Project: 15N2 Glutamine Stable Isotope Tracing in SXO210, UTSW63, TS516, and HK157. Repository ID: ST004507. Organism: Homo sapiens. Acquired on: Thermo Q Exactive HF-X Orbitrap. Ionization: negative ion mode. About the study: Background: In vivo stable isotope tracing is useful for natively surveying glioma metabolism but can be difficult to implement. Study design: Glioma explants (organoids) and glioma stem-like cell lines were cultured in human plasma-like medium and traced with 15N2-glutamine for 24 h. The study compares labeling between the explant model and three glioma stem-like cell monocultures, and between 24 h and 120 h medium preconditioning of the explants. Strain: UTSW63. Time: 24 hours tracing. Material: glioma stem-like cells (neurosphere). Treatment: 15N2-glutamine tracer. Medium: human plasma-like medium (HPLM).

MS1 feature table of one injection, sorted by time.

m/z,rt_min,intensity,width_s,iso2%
166.017,4.90,5.4e4,9,-
224.028,4.90,4.3e4,7,-
342.825,4.90,3.4e4,65,-
72.993,4.92,5.3e5,14,-
262.871,4.92,4.4e4,26,-
306.058,4.92,3.2e4,7,-
214.939,4.94,1.1e5,96,-
260.879,4.94,9.6e4,80,-
128.010,4.96,4.4e5,63,-
204.913,4.96,2.8e5,96,-
73.041,4.98,6.0e4,35,-
94.998,4.98,5.9e4,35,-
212.987,4.98,4.0e4,51,-
135.031,5.00,2.6e5,9,-
110.975,5.00,9.5e4,7,-
82.954,5.00,8.4e4,8,-
100.022,5.00,8.1e4,7,-
167.057,5.02,5.6e4,102,-
124.996,5.02,4.4e4,16,-
144.012,5.02,4.0e4,6,-
158.970,5.04,6.1e4,96,-
180.952,5.06,1.1e5,75,-
198.965,5.06,7.0e4,62,-
164.978,5.06,6.2e4,69,-
222.885,5.06,4.8e4,53,-
179.014,5.06,3.3e4,73,-
392.880,5.06,3.1e4,48,-
270.935,5.08,9.6e4,129,-
269.212,5.08,3.4e4,39,-
144.975,5.08,3.2e4,28,-
326.908,5.09,7.2e4,54,-
124.974,5.09,6.2e4,33,-
168.985,5.09,5.2e4,55,-
308.890,5.09,4.8e4,89,-
73.018,5.09,4.2e4,34,-
94.964,5.09,4.1e4,28,-
168.993,5.09,3.9e4,24,-
119.011,5.09,3.7e4,8,-
212.078,5.13,8.7e4,40,-
180.024,5.13,3.2e4,22,-
72.993,5.15,6.0e5,27,-
212.016,5.15,7.3e4,14,-
114.980,5.15,5.7e4,74,-
152.010,5.15,3.9e4,41,-
220.887,5.17,2.6e5,89,-
168.987,5.17,1.0e5,24,-
238.910,5.17,7.3e4,72,-
408.854,5.17,3.7e4,49,-
116.928,5.17,3.7e4,53,-
230.045,5.17,3.7e4,48,-
294.877,5.19,4.4e4,67,-
384.830,5.19,3.5e4,6,-
156.965,5.19,3.4e4,49,-
87.009,5.21,3.1e5,19,-
310.935,5.21,4.2e4,55,-
83.025,5.23,4.6e4,35,-
156.955,5.23,4.0e4,24,-
215.032,5.25,1.1e5,107,-
236.861,5.25,5.1e4,104,-
304.888,5.25,3.5e4,61,-
360.849,5.25,3.2e4,69,-
222.942,5.25,3.2e4,50,-
270.942,5.27,9.7e4,53,-
276.853,5.27,4.3e4,82,-
172.098,5.29,9.6e4,8,-
342.882,5.29,7.7e4,53,-
112.040,5.29,7.5e4,8,-
169.030,5.29,6.0e4,19,-
190.993,5.29,4.3e4,6,-
73.041,5.29,4.1e4,26,-
278.903,5.29,4.1e4,61,-
440.859,5.29,3.6e4,47,-
158.911,5.29,3.5e4,63,-
384.833,5.29,3.4e4,43,-
94.998,5.31,3.5e4,21,-
385.113,5.31,3.2e4,18,-
169.012,5.33,4.5e4,6,-
109.040,5.33,3.6e4,135,-
368.912,5.33,3.5e4,39,-
101.042,5.35,4.6e4,56,-
220.944,5.37,4.0e5,72,-
204.970,5.37,2.5e5,75,-
212.079,5.37,6.8e4,19,-
132.946,5.37,5.4e4,45,-
203.023,5.37,3.8e4,8,-
320.913,5.37,3.6e4,50,-
302.890,5.39,1.8e5,68,-
384.893,5.39,1.1e5,50,-
358.856,5.39,5.2e4,61,-
424.828,5.39,3.6e4,41,-
286.916,5.41,2.2e5,69,-
127.040,5.41,3.3e4,25,-
116.972,5.43,2.7e5,70,-
254.961,5.43,1.3e5,122,-
318.864,5.43,8.4e4,63,-
212.016,5.43,7.8e4,6,-
149.994,5.43,7.6e4,33,-
119.011,5.43,4.2e4,19,-
119.059,5.43,4.0e4,20,-
254.884,5.43,3.4e4,81,-
